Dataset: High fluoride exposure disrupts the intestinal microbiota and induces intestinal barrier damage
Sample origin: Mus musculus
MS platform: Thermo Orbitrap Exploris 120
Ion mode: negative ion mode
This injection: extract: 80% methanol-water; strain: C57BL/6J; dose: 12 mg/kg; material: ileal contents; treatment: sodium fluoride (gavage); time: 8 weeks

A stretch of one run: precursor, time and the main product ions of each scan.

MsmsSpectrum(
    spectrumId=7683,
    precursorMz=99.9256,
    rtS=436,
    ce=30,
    peaks=[
    (83.9251, 1),
    (83.9306, 3),
    (99.9256, 100)
]
)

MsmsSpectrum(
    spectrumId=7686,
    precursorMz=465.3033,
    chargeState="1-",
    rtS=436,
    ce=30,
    peaks=[
    (96.9599, 8),
    (465.3026, 100)
]
)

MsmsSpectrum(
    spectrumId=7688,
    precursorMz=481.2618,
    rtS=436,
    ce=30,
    peaks=[
    (98.9390, 6),
    (100.9334, 100),
    (101.9337, 3),
    (115.9204, 1),
    (116.9286, 3),
    (152.9955, 2),
    (196.0371, 2),
    (253.2173, 4),
    (283.2636, 10),
    (284.2302, 2),
    (284.2673, 18),
    (285.2712, 2),
    (409.3091, 2),
    (435.2556, 2)
]
)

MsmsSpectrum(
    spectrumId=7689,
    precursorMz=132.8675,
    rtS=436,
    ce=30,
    peaks=[
    (100.9334, 24),
    (115.9204, 100),
    (116.9203, 2),
    (132.8676, 13)
]
)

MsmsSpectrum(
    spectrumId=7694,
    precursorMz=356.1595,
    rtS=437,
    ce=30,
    peaks=[
    (84.9385, 7),
    (85.9384, 3),
    (99.9257, 3),
    (100.9256, 2),
    (100.9333, 8),
    (101.9336, 4),
    (116.9283, 29),
    (117.9284, 18),
    (189.0159, 1),
    (294.1584, 5),
    (309.3155, 9),
    (310.3186, 4),
    (311.1687, 2),
    (312.1697, 18),
    (338.1490, 3),
    (356.1589, 100)
]
)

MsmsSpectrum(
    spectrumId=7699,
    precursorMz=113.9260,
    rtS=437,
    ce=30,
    peaks=[
    (44.9981, 2),
    (46.0014, 1),
    (97.9312, 3),
    (113.9259, 100)
]
)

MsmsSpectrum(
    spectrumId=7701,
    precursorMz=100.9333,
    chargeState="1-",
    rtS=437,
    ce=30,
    peaks=[
    (99.9255, 1),
    (100.9333, 100)
]
)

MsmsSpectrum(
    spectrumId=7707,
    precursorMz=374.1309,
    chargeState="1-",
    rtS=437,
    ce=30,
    peaks=[
    (60.9506, 1),
    (99.9255, 8),
    (103.9124, 25),
    (118.8999, 8),
    (119.9074, 10),
    (135.9021, 13),
    (161.9174, 2),
    (166.1039, 1),
    (226.1268, 1),
    (294.1656, 3),
    (338.1149, 1),
    (338.1544, 60),
    (338.2063, 2),
    (351.3873, 1),
    (374.1311, 100)
]
)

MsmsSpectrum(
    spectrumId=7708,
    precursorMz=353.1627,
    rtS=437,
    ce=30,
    peaks=[
    (82.9442, 9),
    (97.9313, 3),
    (98.9389, 10),
    (114.9338, 46),
    (217.9788, 3),
    (269.2101, 1),
    (275.8875, 1),
    (291.1621, 6),
    (309.1732, 18),
    (335.1531, 3),
    (353.1625, 100)
]
)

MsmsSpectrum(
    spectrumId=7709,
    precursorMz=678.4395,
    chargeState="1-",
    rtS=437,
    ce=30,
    peaks=[
    (99.9257, 2),
    (116.9282, 100),
    (117.9284, 23),
    (140.0112, 5),
    (241.2181, 1)
]
)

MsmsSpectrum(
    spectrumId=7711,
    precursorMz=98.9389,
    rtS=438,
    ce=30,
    peaks=[
    (97.9311, 1),
    (98.9165, 1),
    (98.9389, 100)
]
)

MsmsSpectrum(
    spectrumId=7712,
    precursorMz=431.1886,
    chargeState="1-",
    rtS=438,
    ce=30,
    peaks=[
    (78.9591, 6),
    (84.9388, 13),
    (99.9255, 100),
    (100.9332, 44),
    (116.9283, 72),
    (130.0872, 32),
    (131.0909, 5),
    (199.9788, 4),
    (261.0599, 4),
    (263.0386, 6),
    (279.0675, 5),
    (281.0470, 11),
    (284.0510, 4),
    (394.2283, 4),
    (394.3315, 96),
    (395.1633, 24),
    (395.2219, 8),
    (395.3354, 51),
    (403.1927, 4),
    (413.1750, 22),
    (431.1904, 94)
]
)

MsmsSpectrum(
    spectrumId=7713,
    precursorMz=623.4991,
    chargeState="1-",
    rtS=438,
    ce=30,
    peaks=[
    (78.9589, 7),
    (80.9652, 13),
    (131.0829, 15),
    (141.9593, 8),
    (152.9955, 29),
    (178.8840, 18),
    (196.8951, 10),
    (227.0316, 7),
    (241.2178, 9),
    (267.2315, 7),
    (277.9497, 6),
    (283.2402, 6),
    (327.2308, 27),
    (337.3217, 11),
    (339.3254, 9),
    (381.3107, 100),
    (458.0826, 5),
    (503.1771, 9),
    (520.1826, 6),
    (544.2091, 10),
    (555.2713, 16),
    (578.5143, 8)
]
)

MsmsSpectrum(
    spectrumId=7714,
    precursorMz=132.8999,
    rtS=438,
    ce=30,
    peaks=[
    (100.9334, 24),
    (115.9204, 100),
    (116.9204, 3),
    (132.9004, 15)
]
)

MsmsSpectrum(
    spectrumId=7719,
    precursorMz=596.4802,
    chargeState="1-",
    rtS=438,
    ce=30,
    peaks=[
    (116.9275, 13),
    (152.9958, 18),
    (233.7426, 7),
    (241.0118, 10),
    (283.2631, 30),
    (296.2596, 9),
    (315.0491, 10),
    (394.3317, 13),
    (439.2586, 7),
    (535.2769, 13),
    (552.5002, 100)
]
)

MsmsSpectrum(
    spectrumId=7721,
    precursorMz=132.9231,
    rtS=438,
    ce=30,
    peaks=[
    (100.9333, 23),
    (115.9203, 100),
    (116.9202, 3),
    (132.9230, 42)
]
)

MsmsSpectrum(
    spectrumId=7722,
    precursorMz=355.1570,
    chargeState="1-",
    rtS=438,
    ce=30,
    peaks=[
    (84.9386, 23),
    (85.9386, 23),
    (86.9369, 23),
    (86.9430, 4),
    (99.9253, 9),
    (100.9256, 8),
    (100.9335, 24),
    (101.9239, 5),
    (101.9334, 25),
    (102.9314, 23),
    (116.9283, 90),
    (117.9284, 100),
    (118.9256, 97),
    (285.1768, 4),
    (293.1569, 4),
    (294.1591, 7),
    (295.1593, 32),
    (310.3198, 8),
    (311.1654, 8),
    (312.1696, 18),
    (313.1699, 98),
    (339.1476, 17)
]
)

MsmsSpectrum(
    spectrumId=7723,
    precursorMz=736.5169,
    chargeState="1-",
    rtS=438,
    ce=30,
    peaks=[
    (81.8371, 4),
    (116.9282, 1),
    (736.5165, 100)
]
)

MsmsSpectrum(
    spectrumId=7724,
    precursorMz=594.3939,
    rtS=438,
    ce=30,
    peaks=[
    (66.0447, 3),
    (83.9302, 1),
    (99.9256, 9),
    (255.2322, 16),
    (294.1654, 3),
    (320.1450, 1),
    (338.1544, 100),
    (339.1577, 5),
    (356.1654, 2),
    (594.3947, 66)
]
)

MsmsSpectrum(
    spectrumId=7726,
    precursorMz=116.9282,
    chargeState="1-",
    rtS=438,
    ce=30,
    peaks=[
    (99.9256, 2),
    (116.9283, 100)
]
)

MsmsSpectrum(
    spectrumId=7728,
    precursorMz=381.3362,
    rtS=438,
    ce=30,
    peaks=[
    (335.3311, 13),
    (381.3358, 100)
]
)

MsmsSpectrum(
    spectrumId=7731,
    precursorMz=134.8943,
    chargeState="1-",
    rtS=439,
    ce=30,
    peaks=[
    (117.9180, 1),
    (134.8943, 100)
]
)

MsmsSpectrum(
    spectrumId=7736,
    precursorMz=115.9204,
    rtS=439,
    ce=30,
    peaks=[
    (99.9256, 3),
    (115.9204, 100)
]
)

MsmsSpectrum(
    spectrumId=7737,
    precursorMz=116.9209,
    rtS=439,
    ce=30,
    peaks=[
    (99.9255, 100)
]
)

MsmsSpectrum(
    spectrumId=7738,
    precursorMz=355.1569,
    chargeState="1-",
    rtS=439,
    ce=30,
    peaks=[
    (84.9385, 23),
    (85.9387, 17),
    (86.9369, 19),
    (86.9429, 3),
    (99.9254, 7),
    (100.9256, 6),
    (100.9335, 23),
    (101.9242, 6),
    (101.9335, 20),
    (102.9313, 26),
    (116.9283, 85),
    (117.9284, 87),
    (118.9257, 90),
    (285.1767, 3),
    (294.1601, 8),
    (295.1597, 32),
    (310.3182, 7),
    (311.1678, 10),
    (312.1697, 18),
    (313.1698, 100),
    (338.1506, 3),
    (339.1506, 13)
]
)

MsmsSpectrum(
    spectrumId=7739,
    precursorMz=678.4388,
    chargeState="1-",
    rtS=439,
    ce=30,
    peaks=[
    (78.9589, 1),
    (99.9256, 2),
    (116.9282, 100),
    (117.9284, 21),
    (118.9262, 1),
    (128.0103, 1),
    (140.0117, 3)
]
)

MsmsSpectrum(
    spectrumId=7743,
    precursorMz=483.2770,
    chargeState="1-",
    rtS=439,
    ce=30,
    peaks=[
    (100.9333, 100),
    (101.9333, 2),
    (102.9316, 1),
    (115.9203, 1),
    (116.9288, 2),
    (152.9954, 2),
    (255.2323, 24),
    (437.2715, 1),
    (483.2752, 10)
]
)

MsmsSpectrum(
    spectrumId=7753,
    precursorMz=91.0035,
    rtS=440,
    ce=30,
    peaks=[
    (44.9981, 100)
]
)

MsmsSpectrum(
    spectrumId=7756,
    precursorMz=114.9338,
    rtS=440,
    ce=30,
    peaks=[
    (97.9311, 1),
    (99.9256, 9),
    (114.9338, 100)
]
)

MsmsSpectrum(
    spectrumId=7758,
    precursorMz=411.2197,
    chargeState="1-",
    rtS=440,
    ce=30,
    peaks=[
    (74.9999, 1),
    (84.9386, 5),
    (99.9256, 2),
    (100.9334, 7),
    (116.9283, 31),
    (194.8289, 1),
    (349.2184, 5),
    (365.3766, 2),
    (367.2296, 12),
    (393.2093, 2),
    (411.2196, 100)
]
)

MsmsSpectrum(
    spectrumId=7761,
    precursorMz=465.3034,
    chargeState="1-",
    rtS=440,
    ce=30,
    peaks=[
    (96.9599, 8),
    (465.3026, 100)
]
)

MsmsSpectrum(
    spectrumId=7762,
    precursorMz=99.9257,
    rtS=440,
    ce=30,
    peaks=[
    (83.9309, 2),
    (99.9255, 100)
]
)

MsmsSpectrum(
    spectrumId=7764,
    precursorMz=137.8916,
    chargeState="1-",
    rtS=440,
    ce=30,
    peaks=[
    (136.8914, 3),
    (137.0095, 1),
    (137.8913, 100),
    (137.9663, 1),
    (138.0192, 1)
]
)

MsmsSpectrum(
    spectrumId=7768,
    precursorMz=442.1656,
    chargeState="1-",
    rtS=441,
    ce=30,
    peaks=[
    (100.9332, 12),
    (122.0343, 5),
    (129.0469, 6),
    (129.9362, 16),
    (157.9305, 32),
    (175.9427, 11),
    (280.7251, 6),
    (340.1724, 9),
    (342.1843, 15),
    (353.1779, 67),
    (358.1798, 45),
    (368.1652, 10),
    (383.3495, 8),
    (384.3527, 6),
    (386.1756, 85),
    (397.1677, 100),
    (398.1724, 10)
]
)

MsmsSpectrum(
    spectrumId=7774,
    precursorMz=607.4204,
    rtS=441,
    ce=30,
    peaks=[
    (100.9336, 10),
    (116.9283, 14),
    (152.9957, 15),
    (236.9258, 16),
    (237.2217, 22),
    (261.2219, 15),
    (263.2370, 22),
    (264.2411, 12),
    (278.2483, 16),
    (279.2324, 11),
    (304.2641, 87),
    (305.2677, 30),
    (308.1089, 16),
    (320.2582, 9),
    (499.1524, 11),
    (512.4888, 10),
    (528.4755, 8),
    (529.4795, 16),
    (530.4887, 21),
    (560.5054, 71),
    (561.5066, 100),
    (607.4203, 92)
]
)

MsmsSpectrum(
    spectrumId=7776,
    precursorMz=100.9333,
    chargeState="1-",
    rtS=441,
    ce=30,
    peaks=[
    (99.9256, 1),
    (100.9333, 100)
]
)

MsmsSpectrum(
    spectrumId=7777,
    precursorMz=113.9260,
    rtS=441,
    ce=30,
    peaks=[
    (44.9982, 2),
    (46.0015, 1),
    (97.9312, 3),
    (113.9260, 100)
]
)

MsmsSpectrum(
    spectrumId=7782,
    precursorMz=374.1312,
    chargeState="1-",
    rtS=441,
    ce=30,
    peaks=[
    (70.0652, 2),
    (99.9255, 6),
    (103.9124, 27),
    (118.8995, 9),
    (119.9070, 11),
    (135.9021, 10),
    (213.8090, 2),
    (301.0100, 2),
    (338.1540, 63),
    (338.2064, 2),
    (374.1310, 100)
]
)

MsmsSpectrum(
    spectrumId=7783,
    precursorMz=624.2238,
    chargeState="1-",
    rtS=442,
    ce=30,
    peaks=[
    (78.9588, 24),
    (141.9600, 35),
    (152.9955, 100),
    (163.8968, 11),
    (178.8838, 84),
    (196.8943, 69),
    (220.9306, 16),
    (235.9183, 13),
    (236.9255, 14),
    (277.9516, 17),
    (283.2641, 22),
    (339.3261, 15),
    (381.3123, 29),
    (437.2661, 16),
    (487.1885, 13),
    (503.1865, 39),
    (520.1875, 43),
    (537.1946, 17),
    (544.2129, 43),
    (562.2209, 12),
    (578.2134, 11),
    (578.5158, 13)
]
)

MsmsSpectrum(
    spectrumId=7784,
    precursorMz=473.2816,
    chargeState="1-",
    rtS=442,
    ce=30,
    peaks=[
    (52.5878, 4),
    (148.1774, 1),
    (473.2818, 100)
]
)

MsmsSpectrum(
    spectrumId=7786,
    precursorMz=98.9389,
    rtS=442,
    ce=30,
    peaks=[
    (97.9312, 1),
    (98.9389, 100)
]
)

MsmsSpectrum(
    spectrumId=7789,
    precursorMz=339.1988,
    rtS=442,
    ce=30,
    peaks=[
    (132.9228, 1),
    (146.9381, 5),
    (190.9284, 2),
    (268.7503, 1),
    (306.9815, 1),
    (339.1982, 100)
]
)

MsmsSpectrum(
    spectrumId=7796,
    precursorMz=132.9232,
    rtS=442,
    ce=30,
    peaks=[
    (100.9334, 22),
    (115.9204, 100),
    (116.9203, 3),
    (132.9231, 43)
]
)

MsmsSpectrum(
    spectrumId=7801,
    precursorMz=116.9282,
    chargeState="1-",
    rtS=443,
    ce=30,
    peaks=[
    (99.9254, 2),
    (116.9283, 100)
]
)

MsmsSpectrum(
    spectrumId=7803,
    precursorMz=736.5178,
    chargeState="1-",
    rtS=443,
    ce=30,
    peaks=[
    (81.8371, 4),
    (279.2333, 1),
    (736.5167, 100)
]
)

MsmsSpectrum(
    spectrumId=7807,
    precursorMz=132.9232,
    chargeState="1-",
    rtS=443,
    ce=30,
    peaks=[
    (57.0328, 7),
    (102.9316, 28),
    (115.9204, 9),
    (117.9178, 100)
]
)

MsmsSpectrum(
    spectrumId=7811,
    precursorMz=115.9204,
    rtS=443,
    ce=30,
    peaks=[
    (99.9256, 3),
    (115.9204, 100)
]
)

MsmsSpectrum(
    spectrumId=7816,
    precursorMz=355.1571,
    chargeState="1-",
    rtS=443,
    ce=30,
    peaks=[
    (84.9385, 8),
    (99.9255, 3),
    (100.9333, 11),
    (116.9282, 42),
    (283.1724, 1),
    (293.1570, 6),
    (309.3158, 2),
    (311.1676, 17),
    (337.1469, 3),
    (355.1567, 100)
]
)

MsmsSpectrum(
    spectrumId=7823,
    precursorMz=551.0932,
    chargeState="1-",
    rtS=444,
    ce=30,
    peaks=[
    (78.9589, 2),
    (102.9333, 34),
    (130.9396, 10),
    (146.9230, 100),
    (148.9385, 16),
    (152.9955, 10),
    (162.8848, 7),
    (192.9285, 21),
    (206.8741, 9),
    (269.0981, 2),
    (309.1360, 3),
    (311.1523, 13),
    (313.1684, 2),
    (339.1584, 3),
    (341.1761, 2),
    (353.3398, 3),
    (354.3425, 2),
    (357.1570, 25),
    (365.0555, 24),
    (367.0721, 26),
    (371.1026, 6),
    (417.1068, 5)
]
)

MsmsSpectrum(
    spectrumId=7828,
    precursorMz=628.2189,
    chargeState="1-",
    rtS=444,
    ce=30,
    peaks=[
    (78.9589, 10),
    (156.8995, 7),
    (182.8998, 6),
    (198.9108, 3),
    (212.9269, 5),
    (223.9060, 11),
    (226.9259, 4),
    (228.9210, 23),
    (241.9162, 12),
    (246.9311, 8),
    (259.9270, 17),
    (297.9415, 8),
    (315.9530, 28),
    (439.1550, 18),
    (493.1833, 4),
    (494.1869, 9),
    (495.1818, 74),
    (496.1867, 5),
    (526.1878, 4),
    (581.2226, 7),
    (582.2144, 100),
    (583.2179, 7)
]
)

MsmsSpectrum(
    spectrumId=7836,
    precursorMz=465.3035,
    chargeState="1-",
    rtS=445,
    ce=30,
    peaks=[
    (96.9599, 8),
    (465.3023, 100)
]
)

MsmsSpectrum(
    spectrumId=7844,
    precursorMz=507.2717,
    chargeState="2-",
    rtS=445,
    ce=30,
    peaks=[
    (140.0123, 1),
    (152.9955, 11),
    (227.0323, 6),
    (245.0439, 2),
    (279.2321, 100),
    (280.2345, 2),
    (415.2213, 1),
    (507.2686, 49)
]
)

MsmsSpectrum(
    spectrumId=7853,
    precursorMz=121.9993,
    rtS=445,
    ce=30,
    peaks=[
    (41.9985, 100),
    (121.9994, 59)
]
)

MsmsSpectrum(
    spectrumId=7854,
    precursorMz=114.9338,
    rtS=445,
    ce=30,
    peaks=[
    (97.9316, 1),
    (99.9257, 3),
    (114.9337, 100)
]
)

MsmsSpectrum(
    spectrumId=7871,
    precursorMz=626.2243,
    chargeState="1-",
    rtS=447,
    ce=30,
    peaks=[
    (78.9589, 8),
    (152.9955, 19),
    (154.9044, 5),
    (196.8946, 12),
    (197.8944, 7),
    (198.8938, 5),
    (210.9306, 4),
    (221.9095, 6),
    (226.9255, 16),
    (239.9205, 10),
    (244.9363, 10),
    (257.9313, 15),
    (295.9467, 8),
    (313.9574, 26),
    (437.1593, 13),
    (493.1859, 64),
    (505.1883, 7),
    (522.1918, 6),
    (546.2153, 7),
    (579.2201, 8),
    (580.2185, 100),
    (581.2262, 8)
]
)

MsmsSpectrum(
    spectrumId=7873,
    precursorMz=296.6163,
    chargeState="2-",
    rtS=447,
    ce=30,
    peaks=[
    (79.9571, 2),
    (80.9650, 1),
    (96.9599, 4),
    (132.9232, 1),
    (162.8839, 1),
    (188.8573, 1),
    (251.8393, 1),
    (296.6161, 100),
    (495.2731, 1),
    (496.2747, 3),
    (497.2796, 1)
]
)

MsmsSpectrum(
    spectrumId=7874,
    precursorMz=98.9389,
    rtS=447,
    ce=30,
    peaks=[
    (55.0188, 1),
    (68.9999, 1),
    (98.9389, 100)
]
)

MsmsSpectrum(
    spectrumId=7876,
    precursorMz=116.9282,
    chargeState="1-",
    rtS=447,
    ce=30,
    peaks=[
    (99.9256, 1),
    (116.9282, 100)
]
)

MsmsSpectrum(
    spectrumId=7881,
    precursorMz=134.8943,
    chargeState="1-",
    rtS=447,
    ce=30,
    peaks=[
    (117.9177, 1),
    (134.8942, 100)
]
)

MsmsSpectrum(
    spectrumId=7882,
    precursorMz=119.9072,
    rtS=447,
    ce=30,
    peaks=[
    (49.0555, 1),
    (59.0137, 3),
    (93.0165, 1),
    (119.9072, 100)
]
)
